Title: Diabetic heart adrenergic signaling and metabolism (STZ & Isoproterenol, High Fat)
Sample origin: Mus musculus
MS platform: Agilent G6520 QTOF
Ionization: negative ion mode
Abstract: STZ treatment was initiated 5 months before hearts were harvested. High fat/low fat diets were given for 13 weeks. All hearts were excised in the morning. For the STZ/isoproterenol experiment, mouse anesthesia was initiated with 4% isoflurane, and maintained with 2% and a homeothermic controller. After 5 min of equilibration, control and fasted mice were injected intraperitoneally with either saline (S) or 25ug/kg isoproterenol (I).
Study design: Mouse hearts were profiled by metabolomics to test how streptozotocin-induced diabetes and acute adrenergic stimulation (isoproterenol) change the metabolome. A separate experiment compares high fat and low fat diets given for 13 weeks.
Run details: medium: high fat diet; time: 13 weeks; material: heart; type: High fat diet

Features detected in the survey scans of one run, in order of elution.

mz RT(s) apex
649.199 563 4.7e3
600.472 563 2.7e3
599.055 563 2.2e3
746.046 563 1.7e3
563.081 563 1.5e3
687.091 563 1.4e3
562.497 563 1.3e3
914.092 563 9.8e2
343.110 563 9.2e2
172.051 563 8.5e2
429.011 564 4.2e3
671.170 564 2.0e3
263.004 564 1.9e3
504.122 564 1.8e3
129.033 564 1.5e3
570.256 564 1.4e3
835.082 564 1.4e3
452.989 564 1.4e3
149.023 564 1.1e3
657.010 564 1.1e3
818.183 564 1.1e3
544.039 564 9.7e2
832.544 564 8.6e2
562.075 564 8.4e2
597.059 565 3.3e3
525.106 565 3.3e3
561.079 565 3.2e3
547.082 565 1.9e3
765.105 565 1.8e3
619.037 565 1.4e3
373.978 565 1.2e3
875.194 565 1.0e3
102.053 565 8.5e2
371.982 566 2.6e3
450.992 566 2.3e3
729.127 566 1.6e3
930.526 566 1.3e3
394.048 566 1.1e3
655.015 566 1.0e3
228.054 567 1.9e3
488.964 567 1.7e3
562.008 567 1.1e3
1121.982 567 9.0e2
670.554 567 8.9e2
286.086 567 8.8e2
260.965 568 2.1e3
266.978 568 1.4e3
417.015 568 1.3e3
621.035 568 1.0e3
467.910 568 1.0e3
397.051 569 3.2e3
455.006 569 2.1e3
583.062 569 1.7e3
263.012 569 1.5e3
486.967 569 1.3e3
284.999 569 1.1e3
597.986 569 9.7e2
336.003 569 9.6e2
1159.952 569 9.5e2
418.952 569 9.5e2
204.014 570 2.3e3
590.225 570 1.9e3
282.946 570 1.9e3
150.008 570 1.8e3
472.973 570 1.2e3
415.016 571 3.6e3
284.945 571 1.0e3
474.970 571 9.4e2
145.977 571 8.7e2
738.476 571 8.3e2
312.985 572 4.2e3
463.023 572 2.2e3
459.977 572 1.2e3
872.525 572 8.9e2
264.982 573 4.2e3
429.104 573 1.7e3
332.948 573 1.6e3
520.976 573 1.6e3
503.011 573 1.1e3
431.938 573 1.0e3
578.937 573 9.6e2
629.522 573 9.3e2
512.968 573 8.3e2
378.955 573 3.1e3
418.946 573 1.4e3
428.897 573 1.4e3
390.905 573 1.1e3
138.046 573 1.0e3
560.966 573 9.7e2
436.913 574 2.1e3
388.907 574 2.0e3
289.028 574 1.4e3
322.937 574 1.4e3
599.208 574 1.0e3
469.926 574 1.0e3
974.564 574 8.7e2
330.951 575 4.5e3
370.941 575 3.5e3
477.941 575 1.4e3
429.936 575 1.3e3
285.083 575 1.1e3
476.902 575 1.1e3
535.896 575 9.9e2
668.544 575 9.7e2
372.943 575 8.8e2
476.908 576 1.1e3
544.245 576 1.0e3
229.958 577 1.2e3
546.262 577 1.2e3
289.914 577 1.2e3
494.868 577 1.1e3
991.925 577 8.9e2
845.521 577 8.6e2
524.276 578 3.7e3
327.907 578 2.1e3
465.098 578 1.4e3
286.954 578 1.1e3
335.919 579 1.7e3
484.914 579 1.3e3
443.109 579 1.2e3
328.954 579 1.2e3
546.256 579 1.2e3
346.831 579 9.3e2
247.029 579 8.5e2
228.919 580 4.9e3
204.958 580 2.1e3
429.106 580 1.9e3
494.873 580 1.1e3
542.871 580 9.5e2
711.911 580 9.3e2
434.911 580 8.8e2
865.542 580 8.6e2
162.950 581 2.5e3
269.950 581 1.8e3
272.071 581 1.5e3
635.182 581 1.3e3
784.454 581 1.0e3
441.108 582 2.4e3
400.850 582 1.8e3
198.952 582 1.7e3
807.960 582 1.4e3
433.866 582 1.1e3
443.102 582 9.0e2
895.560 583 3.4e3
393.876 583 1.9e3
334.880 583 1.5e3
329.907 583 1.3e3
525.279 583 1.1e3
458.806 583 1.1e3
98.999 583 9.9e2
406.137 583 9.1e2
506.812 583 8.4e2
974.577 583 8.3e2
180.915 584 3.5e3
294.888 584 3.3e3
246.965 584 2.8e3
176.972 584 2.7e3
287.916 584 2.7e3
164.968 584 1.8e3
282.237 584 1.6e3
222.919 584 1.3e3
375.911 584 1.3e3
410.802 584 1.2e3
395.880 584 1.1e3
231.970 585 1.6e3
864.542 585 1.4e3
186.026 585 1.3e3
362.798 585 1.0e3
829.468 585 9.7e2
847.456 585 9.6e2
337.925 585 9.4e2
223.956 585 9.0e2
174.910 585 8.7e2
385.862 585 8.6e2
405.124 586 2.1e3
180.996 586 1.9e3
182.913 586 1.2e3
540.116 586 1.0e3
206.001 586 9.9e2
354.842 586 8.9e2
352.845 587 2.3e3
231.967 587 1.7e3
251.019 587 1.4e3
329.913 587 1.3e3
392.837 587 1.2e3
271.963 587 9.7e2
286.875 588 2.8e3
248.881 588 2.2e3
541.114 588 2.0e3
165.999 588 1.6e3
288.875 588 1.2e3
154.935 588 9.8e2
208.008 589 1.6e3
270.928 589 1.4e3
383.102 589 1.4e3
258.978 589 1.3e3
344.833 589 1.3e3
231.048 589 1.0e3
82.021 589 9.8e2
240.868 590 1.8e3
